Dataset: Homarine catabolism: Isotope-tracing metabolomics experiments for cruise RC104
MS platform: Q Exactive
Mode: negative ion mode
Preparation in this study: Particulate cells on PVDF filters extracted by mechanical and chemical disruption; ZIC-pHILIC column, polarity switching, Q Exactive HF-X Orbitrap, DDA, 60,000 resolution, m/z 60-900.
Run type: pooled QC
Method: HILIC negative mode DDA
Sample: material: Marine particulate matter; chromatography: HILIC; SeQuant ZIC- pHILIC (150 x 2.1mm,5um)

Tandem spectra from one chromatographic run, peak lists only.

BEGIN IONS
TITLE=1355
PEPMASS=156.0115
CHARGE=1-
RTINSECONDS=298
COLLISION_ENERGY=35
65.0133 4
74.9925 3
75.9935 3
78.9176 11
80.9678 8
81.9756 8
92.0493 100
94.0560 4
95.9547 2
95.9755 2
106.0400 3
116.0324 2
117.0444 2
118.9408 4
127.8692 4
131.0352 9
131.0435 4
131.0603 3
134.9721 6
134.9804 2
135.9678 3
141.9314 2
END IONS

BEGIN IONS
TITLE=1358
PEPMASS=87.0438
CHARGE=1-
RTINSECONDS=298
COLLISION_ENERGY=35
50.9936 3
70.0591 4
70.1008 4
87.0439 100
END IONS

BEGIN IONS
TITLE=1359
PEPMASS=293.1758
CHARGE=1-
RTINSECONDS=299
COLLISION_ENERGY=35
61.9872 4
71.0126 7
96.9588 3
97.8607 2
146.9653 2
177.1843 2
182.1171 2
192.1147 7
220.1464 46
221.1543 100
236.1052 86
293.1774 26
END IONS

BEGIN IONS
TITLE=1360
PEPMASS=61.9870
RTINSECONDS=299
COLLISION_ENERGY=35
60.9919 1
61.9872 100
61.9952 32
END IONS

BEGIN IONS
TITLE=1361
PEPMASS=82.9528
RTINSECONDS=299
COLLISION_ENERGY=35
66.9580 5
82.9529 100
END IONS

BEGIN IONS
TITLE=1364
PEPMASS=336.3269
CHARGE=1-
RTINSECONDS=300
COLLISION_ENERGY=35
55.0421 1
55.0496 1
58.0286 5
61.9896 1
86.0836 2
113.0965 2
114.0815 2
171.9106 2
218.2265 6
220.8077 2
244.2026 2
253.0983 2
274.8794 2
309.0049 2
336.3272 100
END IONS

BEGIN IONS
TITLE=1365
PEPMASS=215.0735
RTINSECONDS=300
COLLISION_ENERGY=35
64.9690 1
65.9570 11
66.9648 21
75.9452 1
81.9519 1
85.0282 1
92.0493 3
93.0527 3
94.0367 1
138.0387 2
139.0417 2
142.9964 4
143.9998 6
144.0079 4
147.0999 9
148.9608 1
149.1156 13
158.0074 1
159.0105 2
171.0193 1
171.1019 1
172.0039 1
196.9248 1
215.0736 100
END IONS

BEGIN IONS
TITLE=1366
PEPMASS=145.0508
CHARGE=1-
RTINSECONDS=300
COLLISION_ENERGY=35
56.9070 10
65.0133 7
77.0997 7
79.0458 10
91.0566 9
118.0399 100
145.0506 54
END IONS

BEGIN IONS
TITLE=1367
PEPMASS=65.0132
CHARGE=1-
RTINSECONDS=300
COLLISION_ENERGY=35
64.0054 2
64.9691 1
65.0133 100
END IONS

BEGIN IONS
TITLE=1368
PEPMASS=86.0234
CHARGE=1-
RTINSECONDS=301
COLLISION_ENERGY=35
61.9384 13
66.9847 15
82.0476 14
86.0235 100
END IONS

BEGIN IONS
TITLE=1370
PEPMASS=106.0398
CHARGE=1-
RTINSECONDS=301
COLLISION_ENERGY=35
59.9953 3
64.0181 12
65.0133 15
79.0289 1
103.9190 1
106.0399 100
END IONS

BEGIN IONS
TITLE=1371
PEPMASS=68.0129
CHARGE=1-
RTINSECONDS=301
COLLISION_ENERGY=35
50.0024 37
65.9973 3
68.0129 100
END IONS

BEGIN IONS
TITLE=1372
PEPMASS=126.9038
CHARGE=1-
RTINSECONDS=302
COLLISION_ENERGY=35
58.9221 1
59.0072 1
63.9243 1
70.9054 1
85.0392 1
86.9725 1
90.0339 1
90.1160 1
94.0593 1
120.0741 1
126.9039 100
END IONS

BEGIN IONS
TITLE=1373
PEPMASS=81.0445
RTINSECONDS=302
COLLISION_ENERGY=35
64.0181 5
65.0133 20
76.0678 1
81.0446 100
END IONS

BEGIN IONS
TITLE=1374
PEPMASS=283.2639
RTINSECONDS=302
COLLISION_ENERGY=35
283.2641 100
END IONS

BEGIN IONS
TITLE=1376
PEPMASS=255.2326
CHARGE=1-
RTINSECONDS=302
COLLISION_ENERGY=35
255.2328 100
END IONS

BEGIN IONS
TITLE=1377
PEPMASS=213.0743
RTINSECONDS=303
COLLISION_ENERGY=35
63.9612 9
64.9690 20
65.9684 1
66.9648 1
92.0494 3
93.0527 3
136.0428 3
137.0463 2
141.0006 4
142.0042 5
146.0967 1
147.0999 7
148.1123 2
149.1155 12
156.0116 2
157.0152 2
213.0780 100
END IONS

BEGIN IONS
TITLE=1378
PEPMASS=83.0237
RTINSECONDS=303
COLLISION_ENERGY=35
66.9580 26
83.0238 100
END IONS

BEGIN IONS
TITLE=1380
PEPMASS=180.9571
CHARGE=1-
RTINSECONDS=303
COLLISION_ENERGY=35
74.9926 100
78.9579 2
80.9155 2
82.9527 2
83.0491 2
104.8579 2
140.9645 45
158.9751 15
180.9571 3
END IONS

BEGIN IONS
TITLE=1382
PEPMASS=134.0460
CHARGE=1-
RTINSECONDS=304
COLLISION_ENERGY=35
65.0132 1
92.0242 5
107.0351 21
134.0462 100
END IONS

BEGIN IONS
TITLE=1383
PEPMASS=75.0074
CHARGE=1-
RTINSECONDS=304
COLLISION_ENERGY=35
50.0385 5
59.9661 60
61.0362 5
63.9396 5
75.0075 100
END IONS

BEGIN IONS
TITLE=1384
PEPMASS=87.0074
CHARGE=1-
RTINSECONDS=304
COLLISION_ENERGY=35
76.8790 33
87.0076 100
END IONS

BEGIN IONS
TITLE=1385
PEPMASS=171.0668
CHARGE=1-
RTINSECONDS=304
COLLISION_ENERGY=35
65.0133 31
72.0984 7
81.0445 9
89.0131 11
95.0305 7
96.9589 54
103.9795 8
105.0446 26
109.0648 14
127.0754 21
127.1114 10
129.0446 9
130.0401 13
144.0560 37
171.0667 100
END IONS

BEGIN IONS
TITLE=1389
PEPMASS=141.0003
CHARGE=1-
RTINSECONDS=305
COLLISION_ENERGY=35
59.0023 2
63.9612 16
74.9386 3
74.9926 100
78.0596 3
93.0333 3
96.9818 2
97.0396 4
139.0465 3
141.0004 14
END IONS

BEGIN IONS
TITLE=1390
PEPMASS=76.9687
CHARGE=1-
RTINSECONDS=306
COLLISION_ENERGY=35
59.9661 3
59.9841 3
76.9688 100
END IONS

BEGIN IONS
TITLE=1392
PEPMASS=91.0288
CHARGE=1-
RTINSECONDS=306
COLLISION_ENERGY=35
50.0024 22
59.9661 5
63.9938 1
64.0181 4
65.0133 2
74.9896 25
75.9610 3
85.9282 1
91.0290 100
END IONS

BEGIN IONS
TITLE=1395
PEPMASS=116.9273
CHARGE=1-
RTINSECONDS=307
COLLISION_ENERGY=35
73.0282 1
90.0085 1
99.9246 19
116.9274 100
END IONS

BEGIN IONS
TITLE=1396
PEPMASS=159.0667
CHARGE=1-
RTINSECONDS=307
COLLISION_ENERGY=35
56.9828 4
57.0624 4
61.9872 15
65.0133 21
74.9926 18
76.9902 12
78.9177 100
79.0289 5
90.0087 6
91.0290 8
93.0527 10
97.0283 10
97.0646 5
106.0398 16
115.0753 10
118.0399 17
118.9409 36
126.9424 4
132.0556 25
136.9514 9
137.9822 4
141.0547 5
143.9716 4
156.8935 4
159.0665 45
END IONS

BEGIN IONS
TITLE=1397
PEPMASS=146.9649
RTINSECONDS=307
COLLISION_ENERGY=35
59.9269 1
61.9871 100
65.0132 2
69.0830 1
94.8818 2
101.0337 1
103.0277 2
105.0447 3
106.0398 2
113.0740 2
119.0241 3
END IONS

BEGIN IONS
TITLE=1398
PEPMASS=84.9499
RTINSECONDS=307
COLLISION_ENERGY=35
68.9551 5
84.9500 100
END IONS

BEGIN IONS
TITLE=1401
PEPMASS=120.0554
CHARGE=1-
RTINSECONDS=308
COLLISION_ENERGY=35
54.9012 2
61.9871 7
65.0133 2
68.0814 2
75.9241 2
79.0289 4
100.9220 2
103.9192 2
116.0347 2
120.0555 100
END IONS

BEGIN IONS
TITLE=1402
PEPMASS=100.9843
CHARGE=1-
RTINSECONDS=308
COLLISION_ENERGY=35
56.9946 69
58.0286 25
60.9920 20
74.9925 100
84.9499 32
96.9313 16
END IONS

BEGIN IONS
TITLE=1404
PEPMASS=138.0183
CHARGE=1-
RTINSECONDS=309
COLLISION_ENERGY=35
50.9423 5
61.0060 5
61.9601 5
75.9882 6
75.9906 5
103.9190 11
108.0205 31
111.9364 6
130.8455 5
138.0186 100
END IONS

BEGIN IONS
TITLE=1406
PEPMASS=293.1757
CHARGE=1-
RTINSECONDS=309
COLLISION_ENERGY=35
61.9872 5
71.0128 7
96.9589 2
143.8827 2
146.9649 2
165.1910 2
192.1153 6
193.1602 2
194.1634 2
218.0945 3
220.1465 42
221.1544 100
236.1053 77
293.1781 29
END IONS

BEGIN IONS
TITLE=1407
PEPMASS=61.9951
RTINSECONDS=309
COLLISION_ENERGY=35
61.9872 100
61.9952 21
END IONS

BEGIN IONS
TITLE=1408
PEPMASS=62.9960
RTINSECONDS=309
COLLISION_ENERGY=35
62.9962 100
END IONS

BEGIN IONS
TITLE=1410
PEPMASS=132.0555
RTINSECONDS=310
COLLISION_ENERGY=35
57.0824 5
64.0181 9
65.0133 15
67.0289 67
72.9947 6
77.0133 12
81.0446 19
82.9157 6
91.0290 100
93.0001 11
105.0447 28
132.0557 91
END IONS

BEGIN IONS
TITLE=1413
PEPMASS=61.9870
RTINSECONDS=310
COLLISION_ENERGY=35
61.9872 100
61.9952 18
END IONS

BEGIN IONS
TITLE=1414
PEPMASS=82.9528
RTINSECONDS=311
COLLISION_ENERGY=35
66.9580 6
82.9529 100
END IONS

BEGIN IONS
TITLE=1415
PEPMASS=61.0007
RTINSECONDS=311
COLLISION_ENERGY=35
60.9919 100
END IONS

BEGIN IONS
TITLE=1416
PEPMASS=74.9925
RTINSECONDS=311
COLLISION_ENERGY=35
52.9444 1
59.9661 14
74.9926 100
END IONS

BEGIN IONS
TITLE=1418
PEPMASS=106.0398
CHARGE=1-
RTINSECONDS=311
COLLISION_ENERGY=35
59.9953 2
64.0181 11
65.0133 15
79.0290 1
106.0399 100
END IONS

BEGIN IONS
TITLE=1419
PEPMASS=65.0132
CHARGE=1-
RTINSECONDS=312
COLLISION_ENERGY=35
63.9612 1
64.0055 3
64.9691 2
65.0133 100
END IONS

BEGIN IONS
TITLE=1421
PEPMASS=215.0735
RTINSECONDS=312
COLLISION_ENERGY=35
63.9613 1
64.9690 1
65.9570 11
66.9649 19
92.0493 3
93.0527 4
111.0802 1
126.9039 2
137.0260 1
138.0387 3
138.0465 1
139.0419 1
142.9964 4
143.0023 1
143.9998 5
144.0081 5
147.0999 8
148.1119 1
148.9611 1
149.1156 13
153.0909 1
158.0073 2
159.0106 3
171.0192 2
171.1019 1
172.0036 1
203.0584 1
215.0736 100
END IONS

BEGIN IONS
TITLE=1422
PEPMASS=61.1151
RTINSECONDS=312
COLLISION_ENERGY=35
60.9919 100
END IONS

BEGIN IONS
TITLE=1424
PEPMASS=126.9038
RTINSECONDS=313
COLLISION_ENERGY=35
126.9039 100
END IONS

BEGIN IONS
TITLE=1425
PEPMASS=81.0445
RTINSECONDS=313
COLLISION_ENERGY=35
64.0180 6
65.0133 18
81.0445 100
END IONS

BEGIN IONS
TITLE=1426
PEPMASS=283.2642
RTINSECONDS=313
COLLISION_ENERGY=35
283.2642 100
END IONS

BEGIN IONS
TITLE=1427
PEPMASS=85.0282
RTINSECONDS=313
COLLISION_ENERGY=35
68.9550 100
85.0282 76
END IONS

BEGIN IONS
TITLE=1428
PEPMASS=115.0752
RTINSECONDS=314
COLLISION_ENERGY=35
58.9906 5
59.0126 19
71.0127 11
71.0491 34
73.0395 10
91.9201 5
97.0281 6
97.9301 16
115.0753 100
END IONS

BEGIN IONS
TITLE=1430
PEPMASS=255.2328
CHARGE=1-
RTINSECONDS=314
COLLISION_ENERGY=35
255.2327 100
END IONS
